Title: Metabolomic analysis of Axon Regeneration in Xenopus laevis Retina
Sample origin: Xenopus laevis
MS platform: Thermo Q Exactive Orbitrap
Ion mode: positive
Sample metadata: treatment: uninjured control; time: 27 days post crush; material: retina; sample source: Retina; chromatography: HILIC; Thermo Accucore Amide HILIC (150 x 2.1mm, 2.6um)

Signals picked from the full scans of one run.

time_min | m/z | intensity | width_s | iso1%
1.70 | 277.1039 | 1.6e6 | 5 | -
1.70 | 365.1560 | 1.6e6 | 4 | -
1.70 | 118.0862 | 1.5e6 | 4 | -
1.70 | 318.2781 | 1.5e6 | 4 | 27
1.70 | 409.1821 | 1.3e6 | 4 | -
1.70 | 118.1226 | 1.3e6 | 5 | -
1.70 | 393.2846 | 1.3e6 | 4 | 36
1.70 | 220.0896 | 1.2e6 | 4 | -
1.70 | 312.2886 | 1.2e6 | 5 | 27
1.70 | 296.2938 | 1.2e6 | 4 | 24
1.70 | 240.1798 | 1.2e6 | 4 | -
1.70 | 239.1482 | 1.2e6 | 4 | -
1.70 | 139.1226 | 1.1e6 | 4 | -
1.70 | 268.2109 | 1.1e6 | 4 | -
1.70 | 453.2082 | 1.1e6 | 4 | 30
1.70 | 331.2079 | 1.1e6 | 4 | -
1.70 | 314.3042 | 1.1e6 | 5 | -
1.70 | 270.2783 | 1.1e6 | 4 | -
1.70 | 141.1382 | 1.1e6 | 4 | -
1.70 | 342.1006 | 1.0e6 | 5 | -
1.70 | 497.2342 | 1.0e6 | 5 | 22
1.70 | 493.3121 | 1.0e6 | 4 | 27
1.70 | 371.0911 | 1.0e6 | 4 | -
1.70 | 87.0920 | 9.9e5 | 4 | -
1.70 | 631.2989 | 9.9e5 | 5 | -
1.70 | 587.2728 | 9.7e5 | 4 | -
1.70 | 348.3249 | 9.5e5 | 5 | -
1.70 | 481.2603 | 9.4e5 | 4 | -
1.70 | 478.2914 | 9.4e5 | 4 | -
1.70 | 132.1017 | 9.3e5 | 5 | -
1.70 | 742.4481 | 9.1e5 | 4 | 31
1.70 | 553.3118 | 9.0e5 | 5 | -
1.70 | 597.3378 | 8.9e5 | 5 | 31
1.70 | 173.1069 | 8.9e5 | 5 | -
1.70 | 132.0029 | 8.9e5 | 4 | -
1.70 | 208.1174 | 8.6e5 | 5 | -
1.70 | 533.3860 | 8.5e5 | 4 | -
1.70 | 468.3880 | 8.4e5 | 4 | -
1.70 | 454.3723 | 8.3e5 | 4 | -
1.70 | 394.3514 | 7.8e5 | 5 | -
1.70 | 179.0633 | 7.6e5 | 5 | -
1.70 | 416.2264 | 7.5e5 | 5 | -
1.70 | 537.3381 | 7.3e5 | 4 | -
1.70 | 313.3202 | 7.3e5 | 4 | -
1.70 | 251.1845 | 7.3e5 | 5 | -
1.70 | 430.2423 | 7.2e5 | 4 | -
1.70 | 543.2467 | 7.0e5 | 5 | -
1.70 | 372.2579 | 6.9e5 | 4 | -
1.70 | 387.0857 | 6.9e5 | 5 | -
1.70 | 432.2369 | 6.8e5 | 5 | -
1.70 | 449.2858 | 6.8e5 | 4 | -
1.70 | 509.2863 | 6.7e5 | 4 | 24
1.70 | 233.0779 | 6.6e5 | 4 | -
1.70 | 495.0890 | 6.6e5 | 4 | 30
1.70 | 75.1003 | 6.5e5 | 4 | -
1.70 | 571.2991 | 6.4e5 | 4 | -
1.70 | 489.3601 | 6.3e5 | 4 | -
1.70 | 641.3638 | 6.3e5 | 4 | -
1.70 | 153.1382 | 6.2e5 | 4 | -
1.70 | 308.2422 | 6.2e5 | 5 | -
1.70 | 330.3142 | 6.2e5 | 5 | -
1.70 | 277.0768 | 6.1e5 | 5 | -
1.70 | 144.9818 | 5.9e5 | 5 | -
1.70 | 400.3045 | 5.9e5 | 5 | -
1.70 | 429.3713 | 5.9e5 | 6 | -
1.70 | 719.3512 | 5.9e5 | 5 | -
1.70 | 173.0780 | 5.9e5 | 5 | -
1.70 | 675.3249 | 5.7e5 | 5 | -
1.70 | 302.2835 | 5.7e5 | 5 | -
1.70 | 95.0606 | 5.7e5 | 4 | -
1.70 | 511.0838 | 5.7e5 | 5 | -
1.70 | 527.2730 | 5.6e5 | 4 | -
1.70 | 242.2836 | 5.6e5 | 4 | -
1.70 | 461.2711 | 5.6e5 | 5 | -
1.70 | 557.1778 | 5.5e5 | 5 | -
1.70 | 685.3903 | 5.4e5 | 4 | -
1.70 | 71.0820 | 5.3e5 | 4 | -
1.70 | 459.3275 | 5.3e5 | 4 | -
1.70 | 280.2991 | 5.2e5 | 5 | -
1.70 | 633.2956 | 5.2e5 | 5 | -
1.70 | 541.2604 | 5.1e5 | 4 | -
1.70 | 453.1659 | 5.1e5 | 6 | -
1.70 | 338.2597 | 5.0e5 | 5 | 31
1.70 | 581.3642 | 5.0e5 | 5 | -
1.70 | 272.2938 | 5.0e5 | 5 | -
1.70 | 398.2402 | 4.9e5 | 5 | -
1.70 | 342.3356 | 4.9e5 | 5 | -
1.70 | 285.2892 | 4.8e5 | 4 | -
1.70 | 405.0519 | 4.8e5 | 4 | -
1.70 | 160.1327 | 4.7e5 | 5 | -
1.70 | 270.3144 | 4.6e5 | 5 | -
1.70 | 443.3327 | 4.5e5 | 5 | -
1.70 | 415.3017 | 4.5e5 | 4 | -
1.70 | 380.3356 | 4.5e5 | 5 | -
1.70 | 299.1203 | 4.4e5 | 5 | -
1.70 | 313.1974 | 4.4e5 | 4 | -
1.70 | 271.2735 | 4.3e5 | 5 | -
1.70 | 301.0742 | 4.2e5 | 5 | -
1.70 | 391.1921 | 4.2e5 | 5 | -
1.70 | 158.1535 | 4.1e5 | 5 | -
1.70 | 460.3099 | 4.1e5 | 5 | -
1.70 | 228.2316 | 4.0e5 | 5 | -
1.70 | 625.3901 | 4.0e5 | 4 | -
1.70 | 368.2880 | 4.0e5 | 6 | -
1.70 | 700.4183 | 3.9e5 | 4 | -
1.70 | 172.1691 | 3.9e5 | 5 | -
1.70 | 591.3845 | 3.8e5 | 3 | -
1.70 | 203.1748 | 3.8e5 | 5 | -
1.70 | 116.1070 | 3.8e5 | 5 | -
1.70 | 219.0944 | 3.8e5 | 5 | -
1.70 | 487.3587 | 3.8e5 | 5 | -
1.70 | 416.2839 | 3.8e5 | 4 | -
1.70 | 350.3253 | 3.8e5 | 9 | -
1.70 | 445.3117 | 3.7e5 | 5 | -
1.70 | 465.2597 | 3.6e5 | 5 | -
1.70 | 258.2784 | 3.6e5 | 6 | -
1.70 | 399.3067 | 3.6e5 | 5 | -
1.70 | 283.1742 | 3.5e5 | 5 | -
1.70 | 709.4901 | 3.4e5 | 5 | -
1.70 | 604.3515 | 3.4e5 | 5 | -
1.70 | 148.0964 | 3.3e5 | 5 | -
1.70 | 479.0940 | 3.2e5 | 8 | -
1.70 | 200.2004 | 3.2e5 | 5 | -
1.70 | 334.2860 | 3.2e5 | 4 | -
1.70 | 528.2764 | 3.2e5 | 6 | -
1.70 | 546.3980 | 3.1e5 | 7 | -
1.70 | 474.2898 | 3.0e5 | 6 | -
1.70 | 250.2005 | 3.0e5 | 5 | -
1.70 | 230.2472 | 2.9e5 | 6 | -
1.70 | 155.1538 | 2.9e5 | 6 | -
1.70 | 526.3566 | 2.9e5 | 6 | -
1.70 | 296.2422 | 2.8e5 | 6 | -
1.70 | 578.4150 | 2.8e5 | 6 | -
1.70 | 659.3508 | 2.7e5 | 5 | -
1.70 | 354.2839 | 2.7e5 | 9 | -
1.70 | 458.1436 | 2.7e5 | 5 | -
1.70 | 252.1434 | 2.7e5 | 6 | -
1.70 | 796.5382 | 2.7e5 | 5 | -
1.70 | 347.1664 | 2.6e5 | 9 | -
1.70 | 669.4156 | 2.6e5 | 5 | -
1.70 | 210.1330 | 2.6e5 | 6 | -
1.83 | 167.1538 | 3.2e6 | 3 | 9
1.83 | 333.3333 | 3.2e6 | 4 | 12
1.83 | 610.3697 | 3.0e6 | 4 | 30
1.83 | 256.1746 | 2.9e6 | 4 | 10
1.83 | 564.3572 | 2.8e6 | 4 | 27
1.83 | 576.4087 | 2.7e6 | 4 | 39
1.83 | 566.3437 | 2.7e6 | 4 | 27
1.83 | 300.3250 | 2.7e6 | 3 | 17
1.83 | 316.2108 | 2.7e6 | 4 | 16
1.83 | 261.1300 | 2.6e6 | 4 | 13
1.83 | 532.3826 | 2.6e6 | 4 | 34
1.83 | 620.4349 | 2.5e6 | 4 | 29
1.83 | 233.2005 | 2.4e6 | 4 | 18
1.83 | 360.3612 | 2.3e6 | 4 | 28
1.83 | 282.3146 | 2.3e6 | 3 | 24
1.83 | 349.1821 | 2.2e6 | 4 | 13
1.83 | 217.1040 | 2.2e6 | 3 | 7
1.83 | 654.3958 | 2.1e6 | 4 | 37
1.83 | 105.1105 | 2.0e6 | 3 | -
1.83 | 318.2912 | 2.0e6 | 4 | 20
1.83 | 488.3565 | 1.8e6 | 4 | 26
1.83 | 352.1812 | 1.7e6 | 4 | -
1.83 | 324.1501 | 1.7e6 | 4 | -
1.83 | 664.4608 | 1.6e6 | 4 | 37
1.83 | 180.0584 | 1.6e6 | 3 | -
1.83 | 393.2081 | 1.6e6 | 4 | 19
1.83 | 277.1132 | 1.6e6 | 4 | 32
1.83 | 522.3177 | 1.5e6 | 4 | 37
1.83 | 125.1072 | 1.4e6 | 4 | -
1.83 | 337.1452 | 1.4e6 | 4 | 19
1.83 | 328.2318 | 1.4e6 | 4 | 12
1.83 | 698.4221 | 1.4e6 | 4 | 41
1.83 | 346.3093 | 1.3e6 | 4 | 33
1.83 | 437.2343 | 1.3e6 | 4 | 20
1.83 | 139.1226 | 1.3e6 | 4 | -
1.83 | 284.2059 | 1.3e6 | 4 | -
1.83 | 273.1663 | 1.1e6 | 3 | 13
1.83 | 708.4871 | 1.1e6 | 4 | 32
1.83 | 481.2603 | 1.1e6 | 4 | -
1.83 | 118.0862 | 1.1e6 | 3 | -
1.83 | 87.1001 | 1.0e6 | 3 | -
1.83 | 228.2679 | 1.0e6 | 4 | -
1.83 | 570.4559 | 9.7e5 | 4 | 25
1.83 | 372.2580 | 9.7e5 | 4 | 15
1.83 | 196.2054 | 9.7e5 | 4 | -
1.83 | 526.4297 | 9.7e5 | 4 | 36
1.83 | 742.4480 | 9.1e5 | 4 | 32
1.83 | 416.2840 | 8.8e5 | 4 | -
1.83 | 123.0790 | 8.8e5 | 4 | -
1.83 | 326.3770 | 8.6e5 | 4 | 28
1.83 | 268.2110 | 8.6e5 | 4 | -
1.83 | 454.3724 | 8.5e5 | 4 | -
1.83 | 371.0910 | 8.4e5 | 4 | 35
1.83 | 483.1639 | 8.4e5 | 4 | 31
1.83 | 542.4246 | 8.2e5 | 4 | 19
1.83 | 444.3303 | 8.1e5 | 4 | -
1.83 | 482.4036 | 7.7e5 | 4 | 28
1.83 | 493.3119 | 7.5e5 | 4 | 32
1.83 | 141.1382 | 7.4e5 | 4 | -
1.83 | 284.3219 | 7.3e5 | 4 | -
1.83 | 608.3833 | 7.3e5 | 4 | 36
1.83 | 527.2730 | 7.2e5 | 4 | 29
1.83 | 512.4141 | 7.2e5 | 4 | 22
1.83 | 525.2865 | 7.2e5 | 4 | -
1.83 | 331.2079 | 7.2e5 | 4 | -
1.83 | 106.0458 | 7.1e5 | 3 | -
1.83 | 365.1561 | 7.1e5 | 3 | -
1.83 | 318.2782 | 7.1e5 | 4 | -
1.83 | 182.1899 | 7.0e5 | 4 | -
1.83 | 239.1481 | 7.0e5 | 3 | -
1.83 | 440.4083 | 6.9e5 | 3 | -
1.83 | 468.3881 | 6.8e5 | 4 | 29
1.83 | 484.3830 | 6.8e5 | 4 | -
1.83 | 478.2915 | 6.7e5 | 4 | 42
1.83 | 242.2834 | 6.7e5 | 4 | -
1.83 | 277.1040 | 6.7e5 | 4 | -
1.83 | 537.3381 | 6.7e5 | 4 | -
1.83 | 69.0453 | 6.5e5 | 3 | -
1.83 | 421.3158 | 6.4e5 | 3 | 39
1.83 | 132.1016 | 6.4e5 | 3 | -
1.83 | 321.1299 | 6.3e5 | 3 | -
1.83 | 556.4402 | 6.3e5 | 4 | 41
1.83 | 498.3983 | 6.2e5 | 4 | 22
1.83 | 208.1173 | 6.1e5 | 4 | -
1.83 | 497.2342 | 6.1e5 | 4 | -
1.83 | 81.0452 | 6.1e5 | 4 | -
1.83 | 438.3774 | 6.0e5 | 4 | 24
1.83 | 270.2782 | 5.8e5 | 4 | -
1.83 | 195.1222 | 5.8e5 | 4 | -
1.83 | 528.4090 | 5.8e5 | 4 | -
1.83 | 132.0029 | 5.8e5 | 4 | -
1.83 | 597.3379 | 5.8e5 | 4 | -
1.83 | 348.3249 | 5.8e5 | 4 | -
1.83 | 220.0897 | 5.7e5 | 4 | -
1.83 | 111.0917 | 5.6e5 | 4 | -
1.83 | 541.2604 | 5.6e5 | 4 | -
1.83 | 409.1820 | 5.5e5 | 3 | -
1.83 | 586.4507 | 5.5e5 | 4 | 34
1.83 | 786.4742 | 5.4e5 | 4 | 39
1.83 | 100.1123 | 5.3e5 | 5 | -
1.83 | 118.1226 | 5.3e5 | 4 | -
1.83 | 95.0606 | 5.3e5 | 4 | -
1.83 | 460.3099 | 5.1e5 | 4 | -
1.83 | 631.2988 | 5.1e5 | 3 | -
1.83 | 144.9818 | 5.1e5 | 3 | -
1.83 | 483.2468 | 4.9e5 | 4 | -
1.83 | 614.4818 | 4.9e5 | 4 | 27
1.83 | 313.3201 | 4.9e5 | 4 | -
1.83 | 449.2859 | 4.8e5 | 3 | -
1.83 | 615.3252 | 4.8e5 | 4 | -
1.83 | 314.3042 | 4.7e5 | 3 | -
1.83 | 139.0498 | 4.7e5 | 5 | -
1.83 | 553.3120 | 4.7e5 | 4 | -
1.83 | 387.0859 | 4.6e5 | 4 | -
1.83 | 600.4660 | 4.6e5 | 4 | -
1.83 | 581.3642 | 4.6e5 | 4 | -
1.83 | 366.2911 | 4.6e5 | 4 | -
1.83 | 153.1382 | 4.6e5 | 3 | -
1.83 | 410.3463 | 4.5e5 | 4 | -
1.83 | 474.2897 | 4.5e5 | 4 | -
1.83 | 752.5135 | 4.2e5 | 5 | 37
1.83 | 394.3514 | 4.1e5 | 4 | -
1.83 | 116.1070 | 4.1e5 | 4 | -
1.83 | 342.1005 | 4.0e5 | 3 | -
1.83 | 130.1588 | 4.0e5 | 4 | -
1.83 | 386.2370 | 4.0e5 | 4 | -
1.83 | 571.2989 | 3.9e5 | 4 | -
1.83 | 658.5077 | 3.9e5 | 4 | -
1.83 | 215.1248 | 3.8e5 | 4 | -
1.83 | 675.3249 | 3.8e5 | 5 | -
1.83 | 459.3277 | 3.8e5 | 4 | -
1.83 | 430.2634 | 3.8e5 | 4 | -
1.83 | 308.2421 | 3.8e5 | 4 | -
1.83 | 440.3568 | 3.7e5 | 4 | -
1.83 | 114.1277 | 3.7e5 | 4 | -
1.83 | 368.4239 | 3.6e5 | 3 | -
1.83 | 173.0780 | 3.6e5 | 4 | -
1.83 | 472.3618 | 3.6e5 | 4 | -
1.83 | 338.2597 | 3.6e5 | 4 | -
1.83 | 443.3328 | 3.5e5 | 4 | -
1.83 | 543.2469 | 3.5e5 | 4 | -
1.83 | 119.1178 | 3.5e5 | 3 | -
1.83 | 374.3403 | 3.5e5 | 3 | -
1.83 | 245.1277 | 3.4e5 | 4 | -
1.83 | 342.2111 | 3.4e5 | 4 | -
1.83 | 424.3618 | 3.4e5 | 4 | -
1.83 | 604.3520 | 3.4e5 | 4 | -
1.83 | 644.4923 | 3.3e5 | 5 | -
1.83 | 326.2526 | 3.2e5 | 5 | -
1.83 | 81.9883 | 3.2e5 | 4 | -
1.83 | 429.3175 | 3.1e5 | 5 | -
1.83 | 251.1846 | 3.1e5 | 3 | -
1.83 | 516.3879 | 3.1e5 | 4 | -
1.83 | 495.0889 | 3.1e5 | 4 | -
1.83 | 396.3308 | 3.1e5 | 4 | -
1.83 | 121.9743 | 3.0e5 | 5 | -
1.83 | 625.3902 | 3.0e5 | 4 | -
1.83 | 271.2736 | 3.0e5 | 4 | -
1.83 | 449.3472 | 3.0e5 | 4 | -
1.83 | 487.3588 | 2.9e5 | 3 | -
1.83 | 158.1535 | 2.9e5 | 4 | -
1.83 | 313.1974 | 2.8e5 | 4 | -
1.83 | 172.1691 | 2.8e5 | 4 | -
1.83 | 91.0544 | 2.8e5 | 3 | -
1.83 | 434.2654 | 2.8e5 | 4 | -
1.83 | 506.3229 | 2.8e5 | 4 | -
1.83 | 173.1069 | 2.8e5 | 4 | -
1.83 | 569.3123 | 2.8e5 | 4 | -
1.83 | 462.2409 | 2.7e5 | 4 | -
1.83 | 380.3358 | 2.7e5 | 4 | -
1.83 | 616.4607 | 2.7e5 | 5 | -
1.83 | 296.2422 | 2.7e5 | 4 | -
1.83 | 633.2965 | 2.7e5 | 5 | -
1.83 | 71.0820 | 2.7e5 | 4 | -
1.83 | 518.3158 | 2.6e5 | 5 | -
1.83 | 155.1539 | 2.6e5 | 5 | -
1.83 | 405.2598 | 2.6e5 | 4 | -
1.91 | 102.0911 | 2.1e6 | 3 | -
1.91 | 88.1121 | 1.1e6 | 3 | -
1.93 | 81.0451 | 3.1e6 | 4 | -
1.93 | 139.1225 | 3.1e6 | 4 | 10
1.93 | 654.3951 | 3.1e6 | 4 | 30
1.93 | 118.0861 | 2.8e6 | 4 | -
1.93 | 488.3559 | 2.8e6 | 4 | 27
1.93 | 365.1557 | 2.8e6 | 4 | 13
1.93 | 522.3171 | 2.7e6 | 4 | 22
1.93 | 212.1484 | 2.6e6 | 4 | -
1.93 | 103.0948 | 2.6e6 | 4 | -
1.93 | 331.2076 | 2.6e6 | 4 | -
1.93 | 437.2339 | 2.4e6 | 4 | 18
1.93 | 326.3766 | 2.4e6 | 4 | 28
1.93 | 118.1225 | 2.4e6 | 4 | -
1.93 | 132.1015 | 2.4e6 | 4 | -
1.93 | 141.1381 | 2.4e6 | 4 | -
1.93 | 318.2778 | 2.4e6 | 4 | 19
1.93 | 100.1122 | 2.4e6 | 4 | -
1.93 | 409.1817 | 2.3e6 | 4 | -
1.93 | 321.1296 | 2.3e6 | 4 | 19
1.93 | 123.0788 | 2.3e6 | 4 | -
1.93 | 296.2935 | 2.2e6 | 4 | -
1.93 | 277.1038 | 2.2e6 | 4 | -
1.93 | 698.4212 | 2.2e6 | 4 | 31
1.93 | 330.2260 | 2.2e6 | 4 | 14
1.93 | 664.4603 | 2.2e6 | 4 | 40
1.93 | 493.3114 | 2.1e6 | 4 | 25
1.93 | 270.2780 | 2.1e6 | 4 | -
1.93 | 196.2052 | 2.0e6 | 4 | 13
1.93 | 453.2077 | 2.0e6 | 4 | 19
1.93 | 371.0907 | 1.9e6 | 4 | 22
1.93 | 198.0970 | 1.9e6 | 4 | -
1.93 | 328.2315 | 1.8e6 | 4 | 22
1.93 | 608.3826 | 1.8e6 | 4 | 30
1.93 | 527.2724 | 1.8e6 | 4 | 21
1.93 | 111.0916 | 1.8e6 | 4 | -
1.93 | 478.2910 | 1.8e6 | 4 | 20
1.93 | 312.2883 | 1.8e6 | 4 | 23
1.93 | 313.3198 | 1.7e6 | 4 | -
1.93 | 314.3039 | 1.7e6 | 4 | 19
1.93 | 242.2832 | 1.7e6 | 4 | -
1.93 | 268.2106 | 1.6e6 | 4 | -
1.93 | 220.0895 | 1.6e6 | 4 | -
1.93 | 537.3375 | 1.6e6 | 4 | 19
1.93 | 144.9816 | 1.6e6 | 4 | -
1.93 | 541.2600 | 1.6e6 | 4 | -
1.93 | 444.3298 | 1.6e6 | 4 | 31
1.93 | 348.3246 | 1.6e6 | 4 | -
1.93 | 481.2599 | 1.6e6 | 4 | 17
1.93 | 106.0457 | 1.5e6 | 4 | -
1.93 | 483.1634 | 1.5e6 | 4 | 28
1.93 | 597.3374 | 1.5e6 | 4 | 32
1.93 | 195.1220 | 1.5e6 | 4 | -
1.93 | 553.3114 | 1.5e6 | 4 | -
1.93 | 182.1897 | 1.5e6 | 4 | -
1.93 | 421.3154 | 1.5e6 | 4 | 27
1.93 | 89.1157 | 1.4e6 | 6 | -
1.93 | 497.2336 | 1.4e6 | 4 | -
1.93 | 153.1380 | 1.4e6 | 4 | -
1.93 | 116.1068 | 1.4e6 | 4 | -
1.93 | 139.0497 | 1.4e6 | 4 | -
1.93 | 525.2859 | 1.4e6 | 4 | -
1.93 | 285.3269 | 1.4e6 | 5 | -
1.93 | 449.2854 | 1.3e6 | 4 | 33
1.93 | 631.2983 | 1.3e6 | 4 | 27
1.93 | 438.3770 | 1.3e6 | 4 | 26
1.93 | 240.1796 | 1.3e6 | 4 | -
1.93 | 130.1587 | 1.3e6 | 4 | -
1.93 | 587.2723 | 1.3e6 | 4 | 29
1.93 | 708.4863 | 1.3e6 | 4 | 38
1.93 | 483.2463 | 1.3e6 | 4 | -
1.93 | 526.4292 | 1.2e6 | 4 | 25
1.93 | 482.4031 | 1.2e6 | 4 | 23
1.93 | 119.1177 | 1.2e6 | 4 | -
1.93 | 368.4235 | 1.2e6 | 4 | -
1.93 | 366.2906 | 1.2e6 | 4 | -
1.93 | 132.0028 | 1.2e6 | 4 | -
1.93 | 393.2843 | 1.2e6 | 4 | 30
1.93 | 641.3637 | 1.2e6 | 4 | 39
1.93 | 313.1972 | 1.1e6 | 4 | -
1.93 | 440.4079 | 1.1e6 | 4 | -
